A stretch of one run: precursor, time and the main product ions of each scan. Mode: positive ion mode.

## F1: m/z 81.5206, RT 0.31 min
mz = [79.0180]
intensity = [100]

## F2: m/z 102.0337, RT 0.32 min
mz = [79.0180, 88.0232]
intensity = [100, 35]

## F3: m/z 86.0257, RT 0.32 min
mz = [75.0099, 79.0180, 84.0152]
intensity = [14, 100, 19]

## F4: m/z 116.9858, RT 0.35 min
mz = [84.9598, 102.9702]
intensity = [100, 29]

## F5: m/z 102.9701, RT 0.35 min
mz = [84.9598, 102.9702]
intensity = [100, 28]

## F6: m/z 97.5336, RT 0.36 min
mz = [79.0180, 88.0232]
intensity = [100, 39]

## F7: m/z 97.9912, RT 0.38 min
mz = [79.0180, 87.0041, 88.0232, 90.9477]
intensity = [100, 39, 46, 5]

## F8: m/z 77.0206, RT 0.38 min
mz = [76.1262, 76.5154, 77.0428]
intensity = [4, 100, 37]

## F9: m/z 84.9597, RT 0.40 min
mz = [84.9598, 85.0285, 85.0478, 85.0590, 85.0761]
intensity = [100, 1, 2, 10, 2]

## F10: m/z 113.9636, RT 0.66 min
mz = [86.0601, 90.9477, 91.0574, 96.0443, 97.0281, 108.9582, 113.9636]
intensity = [61, 100, 12, 4, 5, 24, 30]

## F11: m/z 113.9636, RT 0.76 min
mz = [86.0601, 90.9477, 91.0573, 97.0283, 108.9583, 113.9636]
intensity = [29, 100, 13, 5, 30, 34]

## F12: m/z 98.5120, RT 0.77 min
mz = [77.9990, 87.0041, 90.9477, 96.0093]
intensity = [9, 100, 14, 9]

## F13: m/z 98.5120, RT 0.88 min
mz = [77.9989, 87.0041, 90.9476, 96.0092]
intensity = [7, 100, 12, 10]

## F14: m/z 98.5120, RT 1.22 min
mz = [77.9988, 87.0040, 90.9476, 96.0091]
intensity = [7, 100, 13, 12]

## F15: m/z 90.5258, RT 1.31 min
mz = [79.0180, 88.0232]
intensity = [100, 50]

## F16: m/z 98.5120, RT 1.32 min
mz = [77.9989, 87.0041, 90.9476, 96.0092]
intensity = [9, 100, 14, 10]

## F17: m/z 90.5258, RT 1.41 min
mz = [79.0180, 88.0231]
intensity = [100, 46]

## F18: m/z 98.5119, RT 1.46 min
mz = [77.9989, 87.0041, 90.9476, 96.0092]
intensity = [8, 100, 13, 8]

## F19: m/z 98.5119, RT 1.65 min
mz = [77.9989, 87.0040, 90.9476, 96.0092]
intensity = [8, 100, 13, 9]

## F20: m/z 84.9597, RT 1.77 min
mz = [84.9598, 85.0286, 85.0397, 85.0477, 85.0649, 85.0763]
intensity = [100, 8, 11, 6, 4, 10]

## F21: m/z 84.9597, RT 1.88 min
mz = [75.8834, 84.9597]
intensity = [1, 100]

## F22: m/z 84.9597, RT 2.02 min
mz = [84.9598, 85.0285, 85.0397, 85.0477, 85.0647, 85.0761, 85.0841]
intensity = [100, 5, 12, 7, 5, 9, 2]

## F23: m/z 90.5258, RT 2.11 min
mz = [79.0180, 88.0232]
intensity = [100, 57]

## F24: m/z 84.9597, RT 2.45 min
mz = [84.9598, 85.0286, 85.0397, 85.0477, 85.0647, 85.0762]
intensity = [100, 7, 15, 6, 3, 10]

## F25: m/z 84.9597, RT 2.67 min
mz = [84.9597, 85.0286, 85.0397, 85.0477, 85.0648, 85.0761]
intensity = [100, 7, 17, 7, 7, 17]

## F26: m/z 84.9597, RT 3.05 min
mz = [84.9597, 85.0284, 85.0399, 85.0475, 85.0649, 85.0761]
intensity = [100, 4, 16, 3, 10, 12]

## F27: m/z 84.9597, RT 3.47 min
mz = [84.9113, 84.9598, 85.0286, 85.0398, 85.0477, 85.0650, 85.0761]
intensity = [2, 100, 5, 19, 4, 6, 22]

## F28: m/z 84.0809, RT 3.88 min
mz = [84.0445, 84.0808]
intensity = [100, 41]

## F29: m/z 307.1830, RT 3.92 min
mz = [113.0597, 114.0630, 115.0642, 116.0672]
intensity = [100, 93, 51, 33]

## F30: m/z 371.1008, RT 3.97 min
mz = [90.9765, 113.0596, 139.9062, 143.0018, 154.0777, 161.0122, 163.0276, 179.0228, 181.0393, 198.9350, 216.9461, 231.0533, 234.9538, 249.0648, 257.0694, 275.0794, 276.9562, 276.9806, 343.1074, 371.0994]
intensity = [4, 36, 4, 10, 56, 30, 9, 3, 3, 10, 17, 26, 4, 4, 5, 33, 2, 16, 20, 100]

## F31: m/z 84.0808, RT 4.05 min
mz = [79.0147, 84.0809]
intensity = [4, 100]

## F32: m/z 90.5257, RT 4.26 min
mz = [79.0181, 88.0231]
intensity = [100, 41]

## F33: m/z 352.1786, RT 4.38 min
mz = [89.0419, 113.0596, 161.0630]
intensity = [17, 100, 72]

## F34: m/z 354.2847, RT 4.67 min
mz = [87.0441, 103.0753, 285.0424, 303.0533, 321.0643]
intensity = [7, 93, 17, 100, 23]

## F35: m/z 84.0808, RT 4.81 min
mz = [84.0445, 84.0558, 84.0809]
intensity = [100, 17, 54]

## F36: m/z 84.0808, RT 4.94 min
mz = [84.0445, 84.0556, 84.0808]
intensity = [100, 16, 53]

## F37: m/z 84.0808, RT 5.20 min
mz = [83.9350, 84.0445, 84.0554, 84.0808]
intensity = [3, 100, 24, 65]

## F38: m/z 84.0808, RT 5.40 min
mz = [84.0444, 84.0557, 84.0808]
intensity = [100, 17, 77]

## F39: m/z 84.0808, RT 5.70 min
mz = [84.0445, 84.0557, 84.0808]
intensity = [100, 27, 79]

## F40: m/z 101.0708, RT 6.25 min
mz = [84.0888, 101.0709]
intensity = [3, 100]

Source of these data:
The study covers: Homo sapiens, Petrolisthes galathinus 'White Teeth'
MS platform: Q Exactive
This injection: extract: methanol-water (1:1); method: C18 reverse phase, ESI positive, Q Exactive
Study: phase2 1000 teeth
Keywords: Teeth, Stains
